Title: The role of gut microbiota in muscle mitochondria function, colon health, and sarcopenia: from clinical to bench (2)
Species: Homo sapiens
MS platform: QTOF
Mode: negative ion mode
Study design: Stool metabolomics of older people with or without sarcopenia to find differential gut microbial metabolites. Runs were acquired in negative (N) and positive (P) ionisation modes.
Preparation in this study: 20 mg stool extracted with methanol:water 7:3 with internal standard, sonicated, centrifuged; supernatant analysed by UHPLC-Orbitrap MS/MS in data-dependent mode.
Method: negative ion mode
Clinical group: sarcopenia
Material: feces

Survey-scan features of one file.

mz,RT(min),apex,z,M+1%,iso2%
377.085,0.75,2.2e3,-,-,-
135.030,0.75,1.9e3,-,-,-
88.041,0.76,6.3e3,-,-,-
130.051,0.76,3.8e3,-,-,-
181.072,0.76,2.0e3,-,-,-
184.002,0.77,2.7e3,-,-,-
156.991,0.78,2.3e4,1,3,5
201.025,0.78,1.4e4,-,-,-
59.015,0.78,1.2e4,-,-,-
141.017,0.78,6.3e3,-,-,-
230.045,0.79,2.6e3,1,12,-
263.098,0.80,2.0e5,1,8,2
147.068,0.80,4.2e4,1,5,-
233.087,0.80,3.1e4,1,9,3
132.067,0.80,2.0e4,1,6,-
152.083,0.80,3.0e3,-,-,-
165.077,0.80,2.6e3,-,-,-
244.166,0.80,2.4e3,1,16,-
89.025,0.81,4.2e3,-,-,-
114.056,0.81,3.1e3,-,-,-
101.025,0.81,3.1e3,-,-,-
158.082,0.81,2.6e3,-,-,-
353.155,0.81,2.3e3,-,-,-
227.114,0.81,2.0e3,-,-,-
113.025,0.81,2.0e3,-,-,-
139.051,0.82,5.6e4,1,4,-
202.072,0.82,2.0e4,1,9,-
116.072,0.82,1.3e4,1,5,-
95.062,0.82,1.2e4,-,-,-
119.035,0.82,1.0e4,-,-,-
159.078,0.82,3.4e3,-,-,-
665.213,0.82,3.3e3,1,30,-
121.041,0.82,2.7e3,-,-,-
503.161,0.82,2.2e3,1,23,-
203.104,0.82,2.2e3,-,-,-
80.039,0.82,2.1e3,-,-,-
360.140,0.82,1.9e3,-,-,-
217.119,0.83,2.0e3,-,-,-
163.062,0.84,1.2e4,1,5,-
110.958,0.84,6.6e3,-,-,-
